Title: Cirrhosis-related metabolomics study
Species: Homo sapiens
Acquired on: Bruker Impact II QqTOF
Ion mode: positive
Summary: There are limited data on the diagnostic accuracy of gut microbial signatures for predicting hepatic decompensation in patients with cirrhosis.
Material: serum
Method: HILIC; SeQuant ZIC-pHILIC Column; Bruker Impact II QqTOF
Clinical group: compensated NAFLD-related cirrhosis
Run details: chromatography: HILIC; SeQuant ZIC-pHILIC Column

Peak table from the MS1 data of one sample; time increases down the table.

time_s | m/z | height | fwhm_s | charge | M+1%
1383 | 163.019 | 7.3e2 | 28 | - | -
1383 | 140.069 | 7.1e2 | 13 | - | -
1383 | 235.049 | 6.3e2 | 6 | - | -
1385 | 173.986 | 7.4e2 | 31 | - | -
1385 | 132.103 | 7.1e2 | 4 | - | -
1385 | 119.088 | 3.6e2 | 2 | - | -
1387 | 315.234 | 6.6e2 | 3 | - | -
1388 | 219.053 | 5.2e2 | 5 | - | -
1388 | 329.211 | 5.9e2 | 4 | - | -
1388 | 143.055 | 6.0e2 | 8 | - | -
1388 | 126.056 | 5.1e2 | 3 | - | -
1390 | 125.072 | 6.5e2 | 19 | - | -
1390 | 73.064 | 4.6e2 | 1 | - | -
1390 | 140.070 | 4.5e2 | 3 | - | -
1390 | 116.072 | 4.2e2 | 2 | - | -
1396 | 128.071 | 1.0e3 | 24 | - | -
1397 | 235.049 | 5.0e2 | 3 | - | -
1400 | 163.019 | 8.5e2 | 7 | - | -
1400 | 140.069 | 5.0e2 | 5 | - | -
1401 | 219.054 | 5.3e2 | 4 | - | -
1404 | 158.998 | 8.3e2 | 6 | - | -
1404 | 177.008 | 6.6e2 | 5 | - | -
1405 | 237.064 | 4.5e2 | 3 | - | -
1407 | 140.069 | 4.3e2 | 3 | - | -
1407 | 311.200 | 1.4e3 | 37 | - | -
1409 | 219.053 | 4.8e2 | 6 | - | -
1409 | 116.987 | 5.9e2 | 18 | - | -
1410 | 73.065 | 6.5e2 | 4 | - | -
1411 | 143.055 | 6.4e2 | 17 | - | -
1411 | 235.049 | 4.7e2 | 6 | - | -
1411 | 132.103 | 3.7e2 | 5 | - | -
1411 | 72.081 | 4.3e2 | 3 | - | -
1412 | 219.055 | 5.4e2 | 3 | - | -
1413 | 237.064 | 4.2e2 | 2 | - | -
1415 | 126.055 | 5.7e2 | 10 | - | -
1415 | 172.990 | 4.7e2 | 5 | - | -
1416 | 315.232 | 8.8e2 | 17 | - | -
1418 | 132.103 | 4.8e2 | 4 | - | -
1418 | 163.019 | 8.7e2 | 61 | - | -
1418 | 116.071 | 4.4e2 | 2 | - | -
1419 | 173.986 | 7.1e2 | 9 | - | -
1419 | 329.210 | 5.2e2 | 9 | - | -
1420 | 315.232 | 9.1e2 | 16 | - | -
1421 | 128.071 | 8.5e2 | 30 | - | -
1422 | 177.007 | 7.9e2 | 9 | - | -
1422 | 73.065 | 5.9e2 | 4 | - | -
1424 | 125.071 | 6.8e2 | 39 | - | -
1424 | 172.991 | 4.5e2 | 3 | - | -
1424 | 116.986 | 8.1e2 | 3 | - | -
1425 | 217.039 | 8.6e2 | 11 | - | -
1425 | 132.103 | 5.7e2 | 3 | - | -
1425 | 81.031 | 8.3e2 | 17 | - | -
1427 | 173.987 | 5.6e2 | 3 | - | -
1428 | 172.989 | 6.7e2 | 3 | - | -
1429 | 235.048 | 4.7e2 | 3 | - | -
1433 | 177.007 | 5.2e2 | 3 | - | -
1435 | 132.103 | 5.1e2 | 3 | - | -
1439 | 305.967 | 7.4e2 | 13 | - | -
1439 | 126.056 | 5.8e2 | 6 | - | -
1440 | 219.054 | 6.9e2 | 4 | - | -
1440 | 329.209 | 4.8e2 | 4 | - | -
1440 | 177.008 | 5.5e2 | 26 | - | -
1440 | 217.038 | 7.4e2 | 12 | - | -
1441 | 235.049 | 5.6e2 | 2 | - | -
1443 | 116.987 | 6.5e2 | 10 | - | -
1445 | 81.031 | 7.1e2 | 7 | - | -
1448 | 217.039 | 1.0e3 | 8 | - | -
1448 | 173.986 | 5.2e2 | 3 | - | -
1449 | 73.065 | 5.7e2 | 6 | - | -
1449 | 132.102 | 5.9e2 | 3 | - | -
1450 | 219.055 | 4.5e2 | 4 | - | -
1452 | 173.986 | 4.5e2 | 1 | - | -
1452 | 116.072 | 4.2e2 | 4 | - | -
1454 | 203.077 | 5.6e2 | 6 | - | -
1455 | 159.052 | 4.4e2 | 3 | - | -
1456 | 329.213 | 5.0e2 | 4 | - | -
1456 | 125.072 | 8.5e2 | 21 | - | -
1457 | 235.049 | 5.8e2 | 13 | - | -
1458 | 311.200 | 1.2e3 | 48 | - | -
1458 | 116.987 | 5.1e2 | 4 | - | -
1459 | 305.967 | 6.9e2 | 51 | - | -
1460 | 219.054 | 4.7e2 | 2 | - | -
1461 | 329.211 | 6.3e2 | 4 | - | -
1463 | 217.040 | 6.9e2 | 7 | - | -
1464 | 315.232 | 1.0e3 | 32 | - | -
1464 | 235.049 | 5.5e2 | 5 | - | -
1464 | 219.054 | 4.8e2 | 3 | - | -
1464 | 81.031 | 9.2e2 | 22 | - | -
1465 | 116.987 | 6.4e2 | 3 | - | -
1466 | 177.008 | 6.4e2 | 15 | - | -
1467 | 86.096 | 6.1e2 | 7 | - | -
1471 | 132.103 | 7.4e2 | 9 | - | -
1471 | 163.019 | 7.8e2 | 19 | - | -
1472 | 126.055 | 4.2e2 | 4 | - | -
1472 | 172.990 | 4.9e2 | 9 | - | -
1473 | 329.210 | 4.8e2 | 7 | - | -
1473 | 128.071 | 7.6e2 | 30 | - | -
1474 | 221.088 | 6.0e2 | 12 | - | -
1474 | 125.072 | 7.4e2 | 22 | - | -
1477 | 201.062 | 5.3e2 | 2 | - | -
